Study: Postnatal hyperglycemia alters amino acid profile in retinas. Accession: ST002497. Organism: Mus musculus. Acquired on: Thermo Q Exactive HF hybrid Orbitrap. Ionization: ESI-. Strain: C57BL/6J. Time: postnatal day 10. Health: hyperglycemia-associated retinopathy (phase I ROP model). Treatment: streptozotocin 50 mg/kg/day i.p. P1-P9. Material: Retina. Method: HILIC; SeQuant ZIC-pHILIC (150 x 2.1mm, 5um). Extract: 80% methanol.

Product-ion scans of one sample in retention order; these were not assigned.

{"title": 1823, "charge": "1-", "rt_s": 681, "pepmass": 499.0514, "mz": [124.0062, 249.0218, 79.9561, 374.0368], "intensity": [100, 67, 22, 11]}

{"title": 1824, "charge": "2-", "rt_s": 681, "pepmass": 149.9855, "mz": [149.9857, 157.1306, 62.6793, 79.9560, 62.7009, 100.5654, 59.2121, 51.2437], "intensity": [100, 5, 4, 4, 3, 3, 3, 2]}

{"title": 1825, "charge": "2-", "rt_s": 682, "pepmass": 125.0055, "mz": [79.9562, 80.9556], "intensity": [100, 28]}

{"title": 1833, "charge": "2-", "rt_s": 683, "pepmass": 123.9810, "mz": [79.9561], "intensity": [100]}

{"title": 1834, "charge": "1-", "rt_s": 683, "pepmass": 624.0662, "mz": [124.0063, 249.0219, 499.0514, 374.0366, 79.9561], "intensity": [100, 49, 39, 27, 22]}

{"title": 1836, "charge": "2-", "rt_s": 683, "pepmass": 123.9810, "mz": [79.9561], "intensity": [100]}

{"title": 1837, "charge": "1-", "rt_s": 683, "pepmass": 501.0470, "mz": [124.0062, 249.0219, 251.0178, 126.0019, 79.9561, 376.0327, 81.9520, 374.0374], "intensity": [100, 44, 41, 28, 25, 11, 7, 4]}

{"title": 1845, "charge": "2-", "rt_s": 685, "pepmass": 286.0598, "mz": [166.0169, 79.9561, 80.9640, 286.0599, 124.0062, 213.7598], "intensity": [100, 32, 15, 15, 11, 7]}

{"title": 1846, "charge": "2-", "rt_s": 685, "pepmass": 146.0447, "mz": [102.0549, 128.0343, 128.0541, 146.0452, 110.0433, 129.0385, 126.0377, 85.0477, 99.8249], "intensity": [100, 53, 34, 27, 20, 17, 10, 7, 6]}

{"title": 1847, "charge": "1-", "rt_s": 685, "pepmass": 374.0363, "mz": [124.0062, 79.9562, 249.0213, 216.7696], "intensity": [100, 29, 28, 7]}

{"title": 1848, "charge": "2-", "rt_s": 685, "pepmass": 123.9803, "mz": [79.9561], "intensity": [100]}

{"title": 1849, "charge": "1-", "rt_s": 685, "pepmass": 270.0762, "mz": [124.0063, 79.9561, 214.0821, 214.0560, 133.8828, 186.9943, 157.1247], "intensity": [100, 38, 31, 13, 7, 6, 5]}

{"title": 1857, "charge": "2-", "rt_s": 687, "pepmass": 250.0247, "mz": [124.0062, 125.0093, 79.9561, 216.5933, 80.9554], "intensity": [100, 62, 48, 8, 5]}

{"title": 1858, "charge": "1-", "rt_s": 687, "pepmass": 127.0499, "mz": [127.0503, 81.9518, 109.0399, 80.8883], "intensity": [100, 28, 25, 10]}

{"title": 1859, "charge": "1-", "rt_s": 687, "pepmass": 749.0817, "mz": [124.0062, 499.0515, 249.0218, 624.0667, 79.9561], "intensity": [100, 80, 76, 31, 23]}

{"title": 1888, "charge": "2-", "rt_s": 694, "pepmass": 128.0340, "mz": [128.0343, 148.8578, 67.2413, 53.3195, 98.9147, 69.5686, 68.1021, 107.9709], "intensity": [100, 6, 5, 5, 5, 4, 4, 4]}

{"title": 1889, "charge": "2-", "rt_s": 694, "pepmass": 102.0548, "mz": [102.0549, 86.1463, 67.6805, 103.6924, 86.1396, 52.1708, 77.7367, 115.4445], "intensity": [100, 9, 9, 9, 8, 8, 8, 8]}

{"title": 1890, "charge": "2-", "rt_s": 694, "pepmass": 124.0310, "mz": [79.9562], "intensity": [100]}

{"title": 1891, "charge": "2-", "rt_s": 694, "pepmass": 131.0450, "mz": [114.0185, 113.0344, 70.0285, 95.0237, 131.0454, 72.0076, 71.0239, 58.0286, 89.7925, 60.8249], "intensity": [100, 79, 53, 33, 26, 21, 19, 18, 12, 12]}

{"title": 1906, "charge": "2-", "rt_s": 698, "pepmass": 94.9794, "mz": [76.9688, 94.9794], "intensity": [100, 25]}

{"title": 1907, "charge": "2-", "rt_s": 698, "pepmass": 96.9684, "mz": [78.9578, 96.9683], "intensity": [100, 13]}

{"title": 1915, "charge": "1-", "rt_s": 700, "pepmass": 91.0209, "mz": [74.9895, 59.9660, 91.0206], "intensity": [100, 16, 8]}

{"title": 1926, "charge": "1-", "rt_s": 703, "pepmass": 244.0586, "mz": [96.9684, 78.9578, 60.9919, 95.9606, 122.9842, 152.0112, 213.0775], "intensity": [100, 93, 66, 31, 18, 8, 8]}

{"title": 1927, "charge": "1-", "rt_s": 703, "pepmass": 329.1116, "mz": [146.0448, 102.0548, 128.0343], "intensity": [100, 13, 13]}

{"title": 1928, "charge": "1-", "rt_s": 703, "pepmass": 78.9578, "mz": [78.9579, 69.8361], "intensity": [100, 1]}

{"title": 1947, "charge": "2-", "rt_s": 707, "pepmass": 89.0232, "mz": [89.0232, 73.8431, 103.4001, 74.5470, 77.4880, 69.8359, 71.2208, 73.8592, 60.3713, 57.1921], "intensity": [100, 14, 13, 12, 12, 12, 12, 11, 11, 10]}

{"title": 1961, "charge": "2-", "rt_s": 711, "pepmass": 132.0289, "mz": [88.0392, 132.0291, 115.0025, 71.0126, 114.0184], "intensity": [100, 35, 27, 19, 6]}

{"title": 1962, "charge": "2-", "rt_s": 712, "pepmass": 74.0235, "mz": [74.0235, 64.1381], "intensity": [100, 2]}

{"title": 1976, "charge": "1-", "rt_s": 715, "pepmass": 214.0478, "mz": [78.9578, 214.0478, 140.0107, 152.9947], "intensity": [100, 89, 59, 21]}

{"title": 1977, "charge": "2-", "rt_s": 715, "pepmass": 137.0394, "mz": [92.0463, 137.0399, 119.0163, 74.0225, 114.8286, 150.4631, 87.3731], "intensity": [100, 47, 31, 11, 9, 8, 7]}

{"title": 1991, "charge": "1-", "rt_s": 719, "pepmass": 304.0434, "mz": [171.0055, 78.9578, 132.0298, 226.2693], "intensity": [100, 62, 7, 4]}

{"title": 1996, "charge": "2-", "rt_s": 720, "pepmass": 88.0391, "mz": [88.0392, 83.4877, 53.9406, 51.2705, 78.2928, 104.3507, 54.6522, 92.7124, 94.5761], "intensity": [100, 6, 6, 6, 5, 5, 5, 5, 5]}

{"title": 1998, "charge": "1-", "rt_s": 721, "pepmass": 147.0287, "mz": [59.0125, 57.0331, 68.5970, 63.8921, 55.1975], "intensity": [100, 65, 43, 40, 35]}

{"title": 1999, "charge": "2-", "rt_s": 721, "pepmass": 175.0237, "mz": [115.0024, 87.0075, 175.0238, 59.0126, 71.0126, 88.0391, 89.0425, 58.0287, 131.0535, 89.0347], "intensity": [100, 49, 36, 25, 23, 13, 11, 8, 6, 5]}

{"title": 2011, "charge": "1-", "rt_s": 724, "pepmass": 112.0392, "mz": [68.0493, 53.5520, 76.3544, 55.7553, 85.1318, 64.3690], "intensity": [100, 20, 18, 18, 16, 16]}

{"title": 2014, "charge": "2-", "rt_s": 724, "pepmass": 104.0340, "mz": [74.0235, 72.0079, 104.0341], "intensity": [100, 61, 32]}

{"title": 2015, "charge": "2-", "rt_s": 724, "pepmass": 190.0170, "mz": [112.0393, 68.0494], "intensity": [100, 27]}

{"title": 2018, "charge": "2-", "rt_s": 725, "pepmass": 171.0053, "mz": [78.9578, 171.0056, 96.9684], "intensity": [100, 17, 5]}

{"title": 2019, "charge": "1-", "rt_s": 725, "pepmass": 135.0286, "mz": [75.0075, 135.0288, 72.9919, 59.0127, 89.0228, 92.0241, 51.9319, 110.1109], "intensity": [100, 33, 10, 9, 7, 6, 5, 4]}

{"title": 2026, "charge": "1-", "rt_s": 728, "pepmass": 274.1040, "mz": [128.0342, 145.0608, 256.0937, 238.0830, 274.1042, 213.9919, 127.0499, 194.0934, 212.1031, 78.9577], "intensity": [100, 88, 34, 30, 24, 16, 16, 9, 7, 6]}

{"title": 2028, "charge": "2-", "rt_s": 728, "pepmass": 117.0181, "mz": [73.0283, 117.0182, 99.0074, 99.0268, 62.6800], "intensity": [100, 15, 8, 4, 4]}

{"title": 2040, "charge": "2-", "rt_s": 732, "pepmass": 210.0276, "mz": [78.9578], "intensity": [100]}

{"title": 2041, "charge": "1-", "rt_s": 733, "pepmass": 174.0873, "mz": [131.0814, 88.0391], "intensity": [100, 7]}

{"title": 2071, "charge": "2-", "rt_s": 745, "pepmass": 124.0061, "mz": [79.9561, 124.0062, 90.1384, 112.7119, 67.1632, 88.3853, 143.5667, 92.0898, 108.0865, 61.6314], "intensity": [100, 82, 5, 5, 5, 4, 4, 4, 4, 4]}

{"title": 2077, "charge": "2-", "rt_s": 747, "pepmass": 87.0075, "mz": [87.0076, 69.8359, 78.5722, 78.2951], "intensity": [100, 27, 26, 25]}

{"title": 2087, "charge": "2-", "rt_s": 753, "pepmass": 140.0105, "mz": [78.9578, 140.0115], "intensity": [100, 5]}

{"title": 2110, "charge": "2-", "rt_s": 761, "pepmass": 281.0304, "mz": [140.0108, 78.9579, 212.2146], "intensity": [100, 88, 23]}

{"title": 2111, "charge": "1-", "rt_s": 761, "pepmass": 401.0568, "mz": [191.0189, 212.2144, 209.0294, 147.0291, 87.0076, 212.1887, 129.0188, 57.0334, 259.9709, 78.9580], "intensity": [100, 78, 41, 36, 35, 27, 27, 16, 15, 11]}

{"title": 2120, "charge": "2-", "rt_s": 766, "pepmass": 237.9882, "mz": [78.9579, 96.9685, 140.0108, 214.8078], "intensity": [100, 81, 65, 7]}

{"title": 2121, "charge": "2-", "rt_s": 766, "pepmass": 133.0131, "mz": [115.0026, 71.0126, 133.0138, 72.9918, 89.0235, 90.9480, 88.3837, 100.5642, 89.3583, 60.1668], "intensity": [100, 57, 25, 14, 10, 9, 9, 8, 8, 6]}

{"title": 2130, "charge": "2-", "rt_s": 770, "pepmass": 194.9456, "mz": [96.9684, 78.9578, 176.9351, 158.9244], "intensity": [100, 67, 12, 4]}

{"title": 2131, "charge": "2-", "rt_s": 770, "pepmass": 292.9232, "mz": [96.9684, 194.9458, 78.9579, 176.9354, 213.4147, 213.3891], "intensity": [100, 84, 73, 59, 18, 11]}

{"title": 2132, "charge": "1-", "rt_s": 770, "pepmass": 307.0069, "mz": [191.0188, 216.9622, 209.0299, 87.0076, 129.0183, 147.0289, 119.0346], "intensity": [100, 63, 53, 46, 45, 43, 12]}

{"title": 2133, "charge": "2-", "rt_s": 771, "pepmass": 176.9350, "mz": [78.9579, 176.9352, 158.9244], "intensity": [100, 25, 22]}

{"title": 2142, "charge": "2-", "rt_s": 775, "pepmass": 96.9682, "mz": [78.9578, 96.9684], "intensity": [100, 10]}

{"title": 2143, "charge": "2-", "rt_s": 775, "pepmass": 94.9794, "mz": [76.9688, 94.9795], "intensity": [100, 27]}

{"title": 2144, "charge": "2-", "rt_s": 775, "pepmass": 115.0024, "mz": [71.0124, 123.1376, 87.9204, 82.9883, 68.2067], "intensity": [100, 25, 23, 23, 17]}

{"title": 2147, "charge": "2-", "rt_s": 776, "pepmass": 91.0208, "mz": [74.9895, 93.0001, 59.9660, 91.0209], "intensity": [100, 49, 15, 6]}

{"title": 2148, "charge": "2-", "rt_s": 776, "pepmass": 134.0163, "mz": [116.0059, 72.0158, 134.0166, 71.0129, 51.3072, 90.0262, 69.8332, 85.4550, 79.9225, 74.2975], "intensity": [100, 36, 28, 10, 8, 7, 7, 7, 6, 6]}

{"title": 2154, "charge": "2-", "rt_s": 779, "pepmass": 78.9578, "mz": [78.9578, 62.9629], "intensity": [100, 1]}

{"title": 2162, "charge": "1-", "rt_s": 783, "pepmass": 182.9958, "mz": [164.9852, 182.9961, 85.0283, 80.9640, 79.9562], "intensity": [100, 74, 31, 18, 18]}

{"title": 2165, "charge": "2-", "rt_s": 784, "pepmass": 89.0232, "mz": [89.0233, 59.0126, 50.2411, 65.0125, 99.3662, 99.4502, 71.0126, 77.1274], "intensity": [100, 11, 10, 10, 9, 9, 8, 8]}

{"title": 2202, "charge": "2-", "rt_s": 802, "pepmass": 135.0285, "mz": [75.0075, 135.0287, 72.9918, 59.0126, 89.0232, 71.0127], "intensity": [100, 37, 15, 12, 10, 5]}

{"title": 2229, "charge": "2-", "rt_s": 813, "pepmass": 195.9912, "mz": [124.0062, 152.0013, 79.9561, 216.1338, 106.9799], "intensity": [100, 55, 50, 11, 10]}

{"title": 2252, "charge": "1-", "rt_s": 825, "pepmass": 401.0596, "mz": [303.0835, 285.0724, 128.0343, 96.9589, 96.0079, 212.2039, 182.0454, 146.0447, 58.0286, 226.0361], "intensity": [100, 82, 70, 60, 52, 32, 14, 12, 11, 9]}

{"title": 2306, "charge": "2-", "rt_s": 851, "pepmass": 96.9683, "mz": [78.9578, 96.9685], "intensity": [100, 9]}

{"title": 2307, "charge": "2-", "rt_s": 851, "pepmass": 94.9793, "mz": [76.9688, 94.9794], "intensity": [100, 28]}

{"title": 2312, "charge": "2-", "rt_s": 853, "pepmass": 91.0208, "mz": [74.9895, 93.0001, 59.9660, 91.0208, 75.9610], "intensity": [100, 57, 14, 11, 7]}

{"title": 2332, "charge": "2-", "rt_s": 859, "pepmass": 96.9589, "mz": [78.9578, 96.9590, 79.9562], "intensity": [100, 53, 7]}

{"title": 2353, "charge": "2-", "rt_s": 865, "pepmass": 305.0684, "mz": [272.0886, 143.0453, 213.4252, 128.0341, 254.0783, 179.0453, 74.0235, 210.0870, 305.0670, 160.0071], "intensity": [100, 87, 77, 77, 37, 34, 26, 23, 14, 12]}

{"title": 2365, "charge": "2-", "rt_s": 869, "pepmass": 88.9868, "mz": [60.9920, 88.9866, 77.4704, 109.3804, 59.0131], "intensity": [100, 42, 19, 17, 16]}

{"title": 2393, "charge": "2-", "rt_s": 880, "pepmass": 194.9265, "mz": [96.9588], "intensity": [100]}

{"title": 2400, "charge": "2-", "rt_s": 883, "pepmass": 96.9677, "mz": [79.9562, 78.9578], "intensity": [100, 52]}

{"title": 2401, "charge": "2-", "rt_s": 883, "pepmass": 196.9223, "mz": [96.9589, 98.9547, 98.9630, 196.9229], "intensity": [100, 84, 17, 4]}

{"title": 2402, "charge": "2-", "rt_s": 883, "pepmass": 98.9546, "mz": [98.9549, 81.9520, 66.5711, 79.9561, 80.9624, 58.0021, 58.8373, 72.7752, 96.9265, 59.7318], "intensity": [100, 13, 1, 1, 1, 1, 1, 1, 1, 1]}

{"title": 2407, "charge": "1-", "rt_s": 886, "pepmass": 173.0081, "mz": [85.0283, 129.0182, 111.0076], "intensity": [100, 26, 12]}

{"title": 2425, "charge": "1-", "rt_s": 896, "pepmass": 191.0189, "mz": [111.0076, 87.0076, 85.0283, 191.0190, 129.0186, 57.0333], "intensity": [100, 31, 20, 16, 7, 5]}

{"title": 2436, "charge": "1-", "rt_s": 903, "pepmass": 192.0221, "mz": [112.0109, 111.0075, 192.0224, 87.0075, 88.0109, 86.0317, 85.0282, 130.0215, 58.0368], "intensity": [100, 24, 22, 20, 19, 18, 9, 8, 5]}

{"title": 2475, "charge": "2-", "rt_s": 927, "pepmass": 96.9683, "mz": [78.9578, 96.9684, 79.9559], "intensity": [100, 11, 6]}

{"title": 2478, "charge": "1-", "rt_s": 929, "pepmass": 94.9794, "mz": [76.9688, 94.9795], "intensity": [100, 26]}

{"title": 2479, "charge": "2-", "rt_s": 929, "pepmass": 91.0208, "mz": [74.9895, 93.0001, 59.9661, 91.0206, 75.9609], "intensity": [100, 46, 13, 9, 4]}

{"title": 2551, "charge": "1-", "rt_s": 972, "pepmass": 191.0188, "mz": [111.0076, 87.0076, 85.0283, 191.0191, 129.0183, 57.0333], "intensity": [100, 33, 19, 17, 7, 5]}

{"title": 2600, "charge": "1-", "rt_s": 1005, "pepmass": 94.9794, "mz": [76.9688, 94.9794], "intensity": [100, 26]}

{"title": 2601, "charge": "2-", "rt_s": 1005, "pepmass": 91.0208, "mz": [74.9896, 93.0002, 59.9660, 91.0207, 75.9610], "intensity": [100, 50, 14, 9, 5]}

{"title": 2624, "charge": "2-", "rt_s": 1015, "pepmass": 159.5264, "mz": [59.0126, 86.0235, 217.8821, 172.0602, 111.0079, 146.0451, 102.0550, 216.0501, 128.0349, 128.0706], "intensity": [100, 92, 61, 49, 48, 31, 22, 20, 19, 17]}

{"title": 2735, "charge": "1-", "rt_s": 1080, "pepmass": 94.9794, "mz": [76.9688, 94.9794], "intensity": [100, 27]}

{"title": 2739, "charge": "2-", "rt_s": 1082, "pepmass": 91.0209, "mz": [74.9896, 93.0002, 59.9661, 91.0209], "intensity": [100, 53, 13, 7]}

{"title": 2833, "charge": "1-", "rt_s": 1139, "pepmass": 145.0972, "mz": [145.0972, 81.2549, 113.4334, 55.0024, 133.3647, 65.9711], "intensity": [100, 3, 3, 3, 3, 3]}

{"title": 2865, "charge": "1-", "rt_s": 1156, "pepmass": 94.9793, "mz": [76.9688, 94.9794], "intensity": [100, 28]}

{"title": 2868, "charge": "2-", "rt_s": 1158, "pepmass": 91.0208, "mz": [74.9896, 93.0002, 59.9661, 91.0204], "intensity": [100, 49, 15, 11]}

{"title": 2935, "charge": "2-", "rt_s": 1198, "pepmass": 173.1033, "mz": [131.0813, 173.1034, 156.0763], "intensity": [100, 13, 5]}

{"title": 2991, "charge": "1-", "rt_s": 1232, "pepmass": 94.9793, "mz": [76.9688, 94.9794], "intensity": [100, 28]}

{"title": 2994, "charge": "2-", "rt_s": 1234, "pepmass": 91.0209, "mz": [74.9896, 93.0002, 59.9660, 91.0208, 75.9610], "intensity": [100, 52, 12, 8, 5]}

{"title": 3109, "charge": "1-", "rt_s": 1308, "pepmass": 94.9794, "mz": [76.9688, 94.9794], "intensity": [100, 28]}

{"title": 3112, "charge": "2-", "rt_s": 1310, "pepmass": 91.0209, "mz": [74.9895, 93.0001, 59.9661, 91.0210, 75.9609], "intensity": [100, 46, 14, 9, 6]}

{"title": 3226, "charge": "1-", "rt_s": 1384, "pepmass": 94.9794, "mz": [76.9688, 94.9795], "intensity": [100, 27]}

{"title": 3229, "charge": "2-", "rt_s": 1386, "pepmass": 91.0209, "mz": [74.9896, 93.0001, 59.9660, 91.0209, 75.9608], "intensity": [100, 52, 16, 10, 6]}

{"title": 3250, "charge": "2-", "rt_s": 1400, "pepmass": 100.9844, "mz": [56.9945, 60.9918, 103.8436, 93.6456, 83.4942, 86.4710, 60.5316, 51.5594], "intensity": [100, 58, 13, 13, 12, 11, 11, 10]}

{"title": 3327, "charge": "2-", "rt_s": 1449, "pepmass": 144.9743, "mz": [56.9945, 157.1293, 92.8671, 124.6918, 115.4402, 121.6214], "intensity": [100, 94, 82, 81, 79, 73]}

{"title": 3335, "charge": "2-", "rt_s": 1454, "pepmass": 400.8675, "mz": [400.8677, 56.9946, 188.9388, 294.9034, 212.1868, 212.2130, 312.9141, 206.9493, 59.9840, 303.4535], "intensity": [100, 17, 14, 11, 7, 7, 7, 6, 3, 2]}

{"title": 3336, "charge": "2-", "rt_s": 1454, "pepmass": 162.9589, "mz": [56.9945, 122.9661, 140.9768, 162.9594, 184.9677, 166.9563, 59.9842], "intensity": [100, 37, 30, 15, 11, 10, 6]}

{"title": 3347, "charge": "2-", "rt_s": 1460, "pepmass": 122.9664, "mz": [56.9945, 59.9841, 136.2225, 122.9665, 134.0021, 89.0637, 90.5696], "intensity": [100, 64, 11, 10, 9, 9, 9]}

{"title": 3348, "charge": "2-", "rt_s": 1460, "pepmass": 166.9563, "mz": [140.9768, 122.9665, 184.9670, 166.9560, 60.9919, 56.9947, 59.9842, 133.8842, 169.6517, 80.6966], "intensity": [100, 95, 43, 42, 39, 23, 20, 11, 9, 8]}

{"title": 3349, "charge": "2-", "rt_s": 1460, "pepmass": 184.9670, "mz": [122.9665, 140.9775, 60.9919, 184.9663, 166.9565, 56.9946, 186.9998, 54.4892, 88.3828, 56.7388], "intensity": [100, 51, 37, 36, 32, 28, 23, 17, 16, 15]}

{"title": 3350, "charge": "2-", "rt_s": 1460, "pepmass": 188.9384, "mz": [188.9386, 56.9945, 206.9492, 59.9841], "intensity": [100, 62, 43, 43]}

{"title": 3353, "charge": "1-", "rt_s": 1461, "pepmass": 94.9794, "mz": [76.9688, 94.9794], "intensity": [100, 30]}

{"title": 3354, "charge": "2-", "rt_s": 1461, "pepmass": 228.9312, "mz": [188.9385, 206.9492, 56.9945, 59.9840, 228.9313, 215.0363, 215.0632], "intensity": [100, 48, 33, 20, 13, 5, 5]}

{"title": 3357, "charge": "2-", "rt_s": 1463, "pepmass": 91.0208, "mz": [74.9895, 93.0001, 59.9661, 91.0207, 75.9610], "intensity": [100, 52, 14, 9, 6]}

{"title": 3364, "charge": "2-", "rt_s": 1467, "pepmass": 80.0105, "mz": [83.5429, 53.3849, 55.4497, 82.8344], "intensity": [100, 98, 88, 84]}

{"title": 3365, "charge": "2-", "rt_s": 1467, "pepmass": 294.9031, "mz": [188.9386, 56.9945, 294.9035, 206.9491, 312.9144, 59.9840, 213.5936, 250.9388], "intensity": [100, 55, 48, 46, 39, 28, 26, 7]}

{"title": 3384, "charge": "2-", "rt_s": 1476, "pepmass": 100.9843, "mz": [56.9945, 60.9918], "intensity": [100, 49]}

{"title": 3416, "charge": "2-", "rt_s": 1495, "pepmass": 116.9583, "mz": [60.9918, 72.9685, 133.8822, 100.5617, 69.8105, 50.5468, 55.4793], "intensity": [100, 34, 11, 8, 7, 7, 6]}

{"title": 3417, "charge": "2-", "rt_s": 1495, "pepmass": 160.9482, "mz": [60.9919, 72.9685, 116.9587, 157.1346, 60.6779], "intensity": [100, 49, 17, 6, 4]}

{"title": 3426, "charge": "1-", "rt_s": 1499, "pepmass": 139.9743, "mz": [88.3843, 72.9110, 96.2013, 73.3616, 103.5215, 52.1980], "intensity": [100, 79, 79, 75, 71, 68]}

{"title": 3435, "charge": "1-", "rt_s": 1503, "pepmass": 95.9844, "mz": [77.9685, 51.3076, 72.5708, 64.3969, 51.1114], "intensity": [100, 21, 21, 20, 18]}

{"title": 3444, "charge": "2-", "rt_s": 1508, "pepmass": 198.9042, "mz": [60.9919, 154.9144, 198.9050, 172.9254, 216.0120, 59.9840], "intensity": [100, 34, 16, 12, 9, 5]}

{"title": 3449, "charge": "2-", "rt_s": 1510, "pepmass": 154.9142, "mz": [72.9684, 59.9840, 69.8356, 60.9919, 126.9572, 70.1674, 52.9724, 90.3533, 174.2204, 86.2188], "intensity": [100, 79, 20, 18, 16, 16, 15, 15, 15, 14]}

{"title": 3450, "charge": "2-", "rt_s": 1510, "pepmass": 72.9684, "mz": [62.6997, 52.3765, 83.6181, 81.6831, 60.9368, 52.4403, 78.0661, 55.9595, 75.9288, 55.1990], "intensity": [100, 97, 96, 95, 94, 93, 92, 92, 92, 90]}
